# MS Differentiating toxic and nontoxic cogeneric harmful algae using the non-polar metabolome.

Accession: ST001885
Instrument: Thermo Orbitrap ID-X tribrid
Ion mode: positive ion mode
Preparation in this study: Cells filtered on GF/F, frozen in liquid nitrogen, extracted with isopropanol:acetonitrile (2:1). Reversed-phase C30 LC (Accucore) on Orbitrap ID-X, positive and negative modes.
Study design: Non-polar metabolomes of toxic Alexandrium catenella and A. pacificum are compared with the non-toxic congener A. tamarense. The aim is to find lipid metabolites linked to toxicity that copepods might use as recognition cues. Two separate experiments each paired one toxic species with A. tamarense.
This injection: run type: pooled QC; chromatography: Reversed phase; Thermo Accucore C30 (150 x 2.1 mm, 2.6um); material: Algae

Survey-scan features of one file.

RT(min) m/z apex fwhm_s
2.12 429.319 1.9e6 3
2.12 735.498 1.3e6 2
2.12 730.543 9.3e5 3
2.12 452.395 6.6e5 3
2.12 500.431 6.1e5 18
2.12 701.282 5.8e5 3
2.13 426.394 1.5e6 3
2.13 385.293 1.4e6 3
2.13 468.441 1.2e6 4
2.13 576.332 9.4e5 3
2.13 632.395 8.0e5 2
2.13 774.515 8.0e5 3
2.13 570.473 7.4e5 24
2.13 614.426 6.5e5 6
2.14 380.337 2.4e6 3
2.14 618.379 2.0e6 2
2.14 381.336 1.9e6 4
2.14 363.311 1.8e6 3
2.14 730.532 1.2e6 3
2.14 531.274 1.2e6 2
2.14 596.416 1.2e6 3
2.14 548.301 1.1e6 3
2.14 408.368 9.7e5 3
2.14 474.778 7.3e5 3
2.14 978.542 6.9e5 7
2.14 473.779 6.3e5 3
2.14 542.442 5.8e5 12
2.14 523.795 5.6e5 2
2.15 835.529 1.8e6 2
2.15 870.573 1.5e6 3
2.15 336.311 8.4e5 3
2.15 830.574 8.0e5 3
2.15 590.351 7.9e5 4
2.15 482.457 7.5e5 4
2.15 848.585 6.5e5 3
2.16 403.284 3.1e6 3
2.16 1278.746 2.9e6 2
2.16 654.458 2.0e6 3
2.16 319.284 1.5e6 3
2.16 480.787 1.4e6 3
2.16 481.786 1.2e6 3
2.16 686.505 1.2e6 3
2.16 353.305 1.1e6 3
2.16 1055.622 1.0e6 2
2.16 311.237 9.9e5 3
2.16 398.363 9.7e5 7
2.16 1283.701 8.0e5 3
2.16 532.304 7.9e5 3
2.16 755.521 7.5e5 2
2.16 634.453 6.3e5 4
2.17 732.484 4.4e6 3
2.17 744.505 3.6e6 3
2.17 642.479 2.1e6 3
2.17 487.795 1.3e6 3
2.17 488.794 1.3e6 4
2.17 538.810 1.2e6 3
2.17 790.589 1.1e6 3
2.17 537.811 1.1e6 3
2.17 411.347 1.0e6 4
2.17 530.803 9.9e5 4
2.17 535.321 8.7e5 3
2.17 312.363 8.6e5 3
2.17 834.615 8.5e5 3
2.17 352.321 8.2e5 5
2.17 531.802 7.3e5 4
2.17 675.401 7.2e5 3
2.17 704.452 6.9e5 3
2.17 440.410 6.3e5 4
2.17 692.473 6.0e5 4
2.17 880.509 5.9e5 3
2.18 738.426 4.1e6 4
2.18 637.306 2.6e6 3
2.18 598.453 2.6e6 3
2.18 746.563 1.2e6 4
2.18 642.458 1.1e6 4
2.18 630.379 8.7e5 3
2.18 1284.688 7.0e5 2
2.19 656.452 4.0e6 3
2.19 554.426 2.2e6 3
2.19 702.537 1.8e6 4
2.19 353.389 1.1e6 4
2.19 818.542 1.1e6 9
2.19 428.373 1.0e6 6
2.19 556.457 7.6e5 13
2.19 918.573 6.7e5 9
2.19 985.513 6.6e5 7
2.19 968.556 5.9e5 4
2.19 383.316 5.6e5 7
2.20 980.558 4.9e6 4
2.20 658.510 2.7e6 3
2.20 530.405 2.0e6 3
2.20 964.563 1.8e6 9
2.20 962.547 1.6e6 3
2.20 609.198 1.1e6 3
2.20 435.395 6.2e5 3
2.20 656.510 5.8e5 20
2.20 967.503 5.8e5 3
2.20 369.348 5.6e5 3
2.21 614.484 3.0e6 3
2.21 356.316 1.5e6 3
2.21 510.400 1.3e6 2
2.21 640.204 1.2e6 3
2.21 523.374 7.9e5 2
2.21 623.178 7.8e5 3
2.21 279.232 7.8e5 3
2.21 669.256 7.4e5 3
2.21 528.426 6.8e5 12
2.21 844.557 5.9e5 4
2.21 862.568 5.6e5 15
2.22 311.258 3.6e6 3
2.22 615.405 1.8e6 6
2.22 369.384 1.6e6 3
2.22 868.509 1.3e6 3
2.22 466.374 8.8e5 3
2.22 805.566 8.3e5 3
2.22 433.274 7.7e5 3
2.22 482.420 7.1e5 9
2.22 412.379 6.8e5 6
2.22 528.462 6.2e5 6
2.23 570.458 3.5e6 3
2.23 456.405 1.3e6 9
2.23 351.253 1.2e6 3
2.23 820.557 8.6e5 8
2.23 540.462 8.5e5 19
2.23 367.321 7.8e5 4
2.23 510.452 7.6e5 4
2.23 524.467 7.3e5 10
2.23 425.363 6.3e5 9
2.23 468.405 6.1e5 8
2.23 526.431 3.2e6 4
2.23 470.420 9.5e5 8
2.23 454.426 7.1e5 7
2.23 788.567 6.5e5 4
2.23 400.379 5.8e5 3
2.24 772.521 2.6e6 3
2.24 484.436 1.8e6 6
2.24 430.389 1.5e6 4
2.24 666.458 1.2e6 3
2.24 439.378 1.1e6 7
2.24 616.408 8.9e5 6
2.24 526.483 8.6e5 6
2.24 461.360 6.9e5 3
2.24 794.503 6.2e5 3
2.25 774.552 4.2e6 3
2.25 482.405 4.1e6 3
2.25 371.101 3.9e6 3
2.25 582.207 2.7e6 3
2.25 680.473 2.3e6 4
2.25 868.557 2.2e6 3
2.25 898.604 2.2e6 3
2.25 882.609 2.0e6 3
2.25 298.347 1.7e6 3
2.25 442.389 1.4e6 6
2.25 821.445 1.3e6 4
2.25 537.150 1.2e6 3
2.25 694.489 1.2e6 3
2.25 487.361 1.0e6 2
2.25 756.457 7.6e5 3
2.25 892.657 7.1e5 2
2.25 736.499 6.5e5 3
2.25 882.573 6.4e5 3
2.25 542.478 6.2e5 16
2.25 1353.849 5.7e5 2
2.25 596.489 5.6e5 12
2.26 816.490 4.5e6 4
2.26 438.379 3.2e6 3
2.26 443.334 1.8e6 2
2.26 892.555 1.3e6 2
2.26 848.631 1.1e6 4
2.26 803.434 1.0e6 3
2.26 802.547 9.0e5 10
2.26 770.542 6.4e5 3
2.27 381.420 3.7e6 3
2.27 490.374 1.4e6 2
2.27 676.500 8.1e5 3
2.27 669.956 7.4e5 3
2.27 399.308 6.7e5 5
2.27 514.447 5.9e5 20
2.28 394.353 2.3e6 3
2.28 804.605 1.4e6 3
2.28 377.326 1.1e6 3
2.28 786.552 8.3e5 3
2.28 636.447 7.5e5 3
2.29 532.421 4.7e6 3
2.29 760.578 1.6e6 4
2.29 289.216 1.3e6 3
2.29 786.537 9.2e5 4
2.29 625.428 8.4e5 3
2.29 554.478 7.6e5 12
2.29 526.447 6.6e5 19
2.29 647.441 6.3e5 4
2.29 397.331 6.1e5 9
2.29 784.557 6.0e5 6
2.30 333.300 1.7e6 2
2.30 488.794 1.2e6 2
2.30 350.327 1.1e6 3
2.30 487.795 1.0e6 3
2.30 581.401 7.5e5 3
2.30 682.489 6.8e5 7
2.30 603.415 5.8e5 5
2.31 772.536 3.6e6 3
2.31 818.505 3.6e6 6
2.31 1008.589 3.5e6 6
2.31 716.552 2.1e6 3
2.31 805.450 1.8e6 4
2.31 800.495 1.8e6 7
2.31 494.803 1.6e6 4
2.31 502.810 1.6e6 4
2.31 495.802 1.2e6 3
2.31 990.579 8.9e5 5
2.31 803.514 6.9e5 6
2.31 602.427 5.9e5 5
2.32 353.341 2.7e6 4
2.32 672.526 2.6e6 3
2.32 784.468 1.8e6 3
2.32 798.483 1.7e6 3
2.32 714.390 1.7e6 3
2.32 540.387 1.6e6 3
2.32 501.811 1.6e6 3
2.32 823.461 1.0e6 5
2.32 697.363 7.3e5 2
2.32 790.547 7.0e5 4
2.32 742.421 6.6e5 3
2.33 628.500 3.3e6 3
2.33 427.303 1.9e6 3
2.33 992.594 1.2e6 9
2.33 620.393 1.1e6 3
2.33 559.389 9.1e5 4
2.33 807.466 8.8e5 3
2.33 1456.937 8.4e5 3
2.33 864.620 6.9e5 4
2.33 387.311 6.5e5 3
2.34 838.547 2.1e6 3
2.34 629.347 1.4e6 3
2.34 802.511 1.2e6 6
2.34 537.375 7.6e5 3
2.34 872.589 7.2e5 2
2.34 582.509 6.6e5 11
2.34 584.489 6.5e5 19
2.34 596.525 5.9e5 9
2.34 584.473 4.3e6 3
2.34 624.447 3.8e6 3
2.34 848.588 1.6e6 4
2.34 847.576 1.4e6 9
2.34 728.510 1.3e6 3
2.34 589.429 7.1e5 3
2.34 776.510 6.9e5 4
2.34 612.520 6.8e5 6
2.34 908.540 6.6e5 4
2.34 887.480 6.6e5 3
2.34 910.604 5.7e5 4
2.35 910.641 2.9e6 4
2.35 720.505 1.3e6 6
2.35 860.589 1.1e6 7
2.35 706.489 1.1e6 3
2.35 880.613 9.6e5 4
2.35 897.559 9.6e5 7
2.35 878.599 9.5e5 7
2.35 805.566 9.1e5 8
2.35 802.589 7.8e5 2
2.35 968.665 7.4e5 5
2.35 734.521 6.9e5 3
2.35 942.630 6.1e5 3
2.35 626.499 5.6e5 4
2.36 966.703 2.5e6 3
2.36 899.634 1.7e6 3
2.36 980.719 1.3e6 3
2.36 545.403 1.1e6 4
2.36 468.441 1.0e6 4
2.36 510.488 9.1e5 3
2.36 825.567 8.4e5 3
2.36 836.586 7.5e5 4
2.36 524.504 6.6e5 4
2.36 400.426 5.9e5 3
2.37 496.421 3.8e6 3
2.37 431.384 9.1e5 5
2.37 843.578 6.1e5 3
2.38 748.407 1.5e6 3
2.38 423.383 1.3e6 4
2.38 714.536 1.3e6 3
2.38 862.604 9.1e5 7
2.38 440.410 6.9e5 4
2.38 828.605 6.7e5 2
2.39 452.395 3.0e6 3
2.39 846.573 2.6e6 9
2.39 844.521 1.7e6 6
2.39 501.376 1.6e6 4
2.39 924.620 1.2e6 3
2.39 670.510 9.5e5 3
2.39 668.473 8.0e5 4
2.39 792.561 7.0e5 6
2.39 748.534 6.8e5 6
2.39 818.620 6.6e5 3
2.40 457.350 3.4e6 3
2.40 864.583 1.4e6 9
2.40 475.376 1.3e6 3
2.40 920.587 1.2e6 4
2.40 340.394 1.2e6 4
2.40 433.329 1.1e6 4
2.40 411.347 7.9e5 6
2.40 722.520 6.4e5 3
2.40 784.578 6.1e5 4
2.40 714.605 6.0e5 7
2.40 533.255 5.9e5 4
2.40 373.311 5.7e5 3
2.41 353.266 4.8e6 2
2.41 708.543 3.2e6 3
2.41 685.578 2.5e6 3
2.41 679.418 2.4e6 3
2.41 815.527 2.1e6 3
2.41 703.588 2.1e6 3
2.41 313.274 1.7e6 4
2.41 331.284 1.7e6 4
2.41 374.307 1.7e6 3
2.41 683.543 9.8e5 2
2.41 712.430 7.9e5 3
2.41 479.334 7.5e5 4
2.41 348.311 6.9e5 3
2.41 1360.070 6.8e5 3
2.41 575.428 6.6e5 3
2.41 712.515 6.5e5 4
2.41 447.345 6.5e5 4
2.41 854.577 6.4e5 3
2.41 884.568 6.3e5 7
2.41 878.578 6.3e5 5
2.41 437.287 5.9e5 2
2.41 798.537 5.8e5 4
2.41 427.195 5.8e5 3
2.42 885.585 4.7e6 3
2.42 674.463 2.8e6 4
2.42 413.324 2.4e6 3
2.42 713.511 2.4e6 4
2.42 848.588 2.1e6 6
2.42 408.368 2.1e6 4
2.42 846.536 1.9e6 6
2.42 406.329 1.4e6 4
2.42 626.484 1.2e6 3
2.42 828.526 1.2e6 3
2.42 453.394 1.1e6 5
2.42 631.439 1.0e6 3
2.42 730.568 9.1e5 4
2.42 660.424 8.5e5 2
2.42 774.594 7.3e5 4
2.42 735.523 7.2e5 2
2.43 583.415 4.2e6 3
2.43 408.308 3.2e6 4
2.43 654.437 1.4e6 5
2.43 391.342 1.0e6 3
2.43 587.413 9.9e5 3
2.43 714.390 9.9e5 2
2.43 833.481 9.2e5 4
2.43 582.407 8.7e5 2
2.43 384.347 7.3e5 11
2.43 826.569 5.9e5 6
2.43 851.492 5.9e5 5
2.44 902.614 2.8e6 6
2.44 582.458 1.5e6 3
2.44 717.545 1.5e6 3
2.44 643.436 1.5e6 3
2.44 228.196 1.4e6 4
2.44 686.542 1.4e6 3
2.44 625.425 1.1e6 3
2.44 659.392 1.0e6 4
2.44 812.588 7.7e5 4
2.44 835.497 6.8e5 4
2.44 572.395 6.6e5 3
2.44 371.101 6.4e5 3
2.44 369.298 6.4e5 3
2.45 778.502 1.5e6 3
2.45 364.342 1.5e6 3
2.45 740.552 1.3e6 4
2.45 900.599 1.2e6 3
2.45 735.556 7.9e5 3
2.45 712.590 7.4e5 3
2.45 173.449 6.7e5 9
2.45 425.363 6.4e5 6
2.45 395.352 6.1e5 4
2.45 638.442 5.9e5 7
2.45 882.586 2.6e6 3
2.45 642.515 2.4e6 3
2.45 798.573 1.5e6 5
2.45 347.316 1.2e6 4
2.45 656.226 1.1e6 3
2.45 538.431 1.1e6 3
2.45 774.552 9.7e5 3
2.45 583.364 9.4e5 8
2.45 829.543 9.3e5 3
2.45 641.382 6.1e5 3
2.45 543.387 5.9e5 2
2.45 643.397 5.7e5 9
2.46 802.583 3.3e6 7
2.46 960.633 2.4e6 3
2.46 800.568 1.9e6 3
2.46 719.450 1.4e6 3
2.46 578.408 1.3e6 11
2.46 608.473 1.3e6 3
2.46 406.217 1.0e6 12
2.46 498.452 9.9e5 7
2.46 338.342 9.3e5 14
2.46 503.407 7.9e5 5
